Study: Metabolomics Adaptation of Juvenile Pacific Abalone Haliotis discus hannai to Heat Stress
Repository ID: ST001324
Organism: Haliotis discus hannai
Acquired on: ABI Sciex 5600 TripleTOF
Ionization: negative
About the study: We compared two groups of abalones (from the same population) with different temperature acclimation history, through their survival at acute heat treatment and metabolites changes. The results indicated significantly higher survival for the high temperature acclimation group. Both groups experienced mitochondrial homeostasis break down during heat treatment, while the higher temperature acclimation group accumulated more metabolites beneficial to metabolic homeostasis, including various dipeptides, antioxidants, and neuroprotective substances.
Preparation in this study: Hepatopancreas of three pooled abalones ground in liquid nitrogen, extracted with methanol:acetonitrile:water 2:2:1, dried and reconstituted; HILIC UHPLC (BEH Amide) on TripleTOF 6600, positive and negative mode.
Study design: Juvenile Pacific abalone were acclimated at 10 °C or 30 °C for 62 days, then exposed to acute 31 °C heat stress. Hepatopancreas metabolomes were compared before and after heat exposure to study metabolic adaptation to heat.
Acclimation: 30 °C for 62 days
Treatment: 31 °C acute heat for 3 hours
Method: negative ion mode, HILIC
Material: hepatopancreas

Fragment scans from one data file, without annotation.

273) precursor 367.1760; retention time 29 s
DOMINANT, 70-100%: 183.012, 248.071. MAJOR, 30-70%: 129.022. MINOR, 10-30%: 79.957, 96.960, 111.008, 170.005, 184.021, 226.029, 287.056, 305.213. TRACE, 0-10%: 59.014, 101.026, 197.027.

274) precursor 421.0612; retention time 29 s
DOMINANT, 70-100%: 241.012. MAJOR, 30-70%: 135.027, 219.025, 257.010, 285.000, 367.151, 393.041. MINOR, 10-30%: 177.019, 202.993, 247.023, 259.023, 275.018, 287.023, 303.010.

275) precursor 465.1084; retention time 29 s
DOMINANT, 70-100%: 240.999. MAJOR, 30-70%: 96.961. TRACE, 0-10%: 79.956, 223.075, 257.010, 385.119, 421.049.

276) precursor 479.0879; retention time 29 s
DOMINANT, 70-100%: 240.999. MINOR, 10-30%: 96.957. TRACE, 0-10%: 237.054, 399.107, 465.081.

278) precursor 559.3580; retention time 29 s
DOMINANT, 70-100%: 241.004. MAJOR, 30-70%: 382.900, 528.934, 529.296. MINOR, 10-30%: 80.963, 96.964, 383.904, 394.896, 484.933, 529.119, 557.579.

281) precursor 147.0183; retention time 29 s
DOMINANT, 70-100%: 46.996. MINOR, 10-30%: 61.988. TRACE, 0-10%: 99.010.

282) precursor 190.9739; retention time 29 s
DOMINANT, 70-100%: 111.007. MAJOR, 30-70%: 55.019. MINOR, 10-30%: 83.012. TRACE, 0-10%: 79.956.

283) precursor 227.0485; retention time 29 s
DOMINANT, 70-100%: 163.074. MAJOR, 30-70%: 155.989. MINOR, 10-30%: 79.956. TRACE, 0-10%: 59.014, 68.994, 92.029, 93.033, 95.012, 108.019, 111.010, 120.024, 170.005, 198.005.

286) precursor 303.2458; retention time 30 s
DOMINANT, 70-100%: 79.958, 96.958. MINOR, 10-30%: 59.015. TRACE, 0-10%: 80.964.

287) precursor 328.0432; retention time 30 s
DOMINANT, 70-100%: 248.071. TRACE, 0-10%: 79.958.

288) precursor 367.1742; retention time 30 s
DOMINANT, 70-100%: 183.009, 248.068. MAJOR, 30-70%: 129.019. MINOR, 10-30%: 79.960, 96.960, 111.010, 184.023, 197.027, 198.033, 283.261, 287.085. TRACE, 0-10%: 59.011, 119.046, 156.057.

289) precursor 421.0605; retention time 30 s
DOMINANT, 70-100%: 135.030, 241.014, 247.023, 257.008, 285.002. MAJOR, 30-70%: 205.015, 217.013, 219.030, 231.030, 259.021, 275.016, 303.015, 375.037, 393.047.

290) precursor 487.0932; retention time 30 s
DOMINANT, 70-100%: 240.999. MINOR, 10-30%: 96.958. TRACE, 0-10%: 245.059, 287.063, 407.103, 421.041.

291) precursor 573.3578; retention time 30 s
DOMINANT, 70-100%: 487.067. MAJOR, 30-70%: 241.001. MINOR, 10-30%: 79.955, 96.960, 163.036, 227.207, 271.161, 289.177, 488.104. TRACE, 0-10%: 59.012, 119.974, 199.171, 243.028, 407.120.

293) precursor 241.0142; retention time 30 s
DOMINANT, 70-100%: 96.959, 143.037. MAJOR, 30-70%: 80.965, 222.992. MINOR, 10-30%: 71.049, 151.007, 225.026. TRACE, 0-10%: 59.015, 79.958, 87.009, 99.046, 115.041, 125.027, 177.091.

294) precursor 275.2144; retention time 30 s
DOMINANT, 70-100%: 79.957. TRACE, 0-10%: 59.014, 71.014, 80.962, 96.957, 99.009, 119.993, 143.037, 195.152, 222.993, 225.027, 246.034, 257.195.

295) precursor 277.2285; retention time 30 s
DOMINANT, 70-100%: 79.957. TRACE, 0-10%: 61.986, 80.968, 81.952, 161.029.

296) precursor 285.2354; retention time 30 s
DOMINANT, 70-100%: 257.008. MAJOR, 30-70%: 59.014. MINOR, 10-30%: 201.016, 213.015. TRACE, 0-10%: 61.989, 79.958, 83.051, 96.958, 135.082, 173.027, 185.031, 225.157, 229.016, 277.185.

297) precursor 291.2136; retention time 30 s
DOMINANT, 70-100%: 79.956. MINOR, 10-30%: 80.964. TRACE, 0-10%: 59.015, 73.029, 91.053, 96.961, 211.063, 247.018, 257.010, 258.059.

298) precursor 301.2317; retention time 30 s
DOMINANT, 70-100%: 79.956. MAJOR, 30-70%: 59.015, 291.207. MINOR, 10-30%: 41.999, 61.989, 80.967, 83.045, 96.958, 111.044, 134.984, 169.066, 229.007, 254.957. TRACE, 0-10%: 44.996.

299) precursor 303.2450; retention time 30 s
DOMINANT, 70-100%: 79.957, 96.960. MINOR, 10-30%: 80.964. TRACE, 0-10%: 59.014, 61.989, 99.009, 145.075, 173.066, 223.058, 232.037, 239.057, 246.032, 261.031.

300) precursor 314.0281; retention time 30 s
DOMINANT, 70-100%: 234.056.

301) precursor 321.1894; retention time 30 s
DOMINANT, 70-100%: 80.966. MINOR, 10-30%: 234.054. TRACE, 0-10%: 71.014.

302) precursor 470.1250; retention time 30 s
DOMINANT, 70-100%: 80.964, 215.081. MAJOR, 30-70%: 121.026, 235.997, 241.006, 307.104, 319.124, 337.117. MINOR, 10-30%: 79.957, 96.961, 119.976, 156.042, 197.075, 382.317.

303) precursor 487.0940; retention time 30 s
DOMINANT, 70-100%: 241.004. MAJOR, 30-70%: 96.960. TRACE, 0-10%: 407.109.

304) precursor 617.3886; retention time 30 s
DOMINANT, 70-100%: 487.077. MAJOR, 30-70%: 241.001. MINOR, 10-30%: 96.960. TRACE, 0-10%: 255.233.

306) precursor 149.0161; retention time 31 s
DOMINANT, 70-100%: 48.993, 74.991. MAJOR, 30-70%: 42.002, 59.015, 59.966, 61.989, 65.014, 79.959, 92.032, 118.964, 121.033. MINOR, 10-30%: 63.962, 70.008, 78.923.

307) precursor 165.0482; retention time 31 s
DOMINANT, 70-100%: 74.992, 149.010. MINOR, 10-30%: 91.022. TRACE, 0-10%: 59.967, 77.039, 79.957, 118.965, 121.033, 132.980, 133.985.

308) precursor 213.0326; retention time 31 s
DOMINANT, 70-100%: 149.059. MAJOR, 30-70%: 155.987. MINOR, 10-30%: 79.957, 92.026, 93.032, 120.022. TRACE, 0-10%: 42.000, 83.053, 95.016, 108.021, 134.032, 158.976, 198.003.

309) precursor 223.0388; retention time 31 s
DOMINANT, 70-100%: 74.992, 149.006. MAJOR, 30-70%: 96.957. MINOR, 10-30%: 59.016, 61.990, 79.958, 80.964, 95.951, 99.047, 119.951, 127.994, 155.987, 206.995, 213.027.
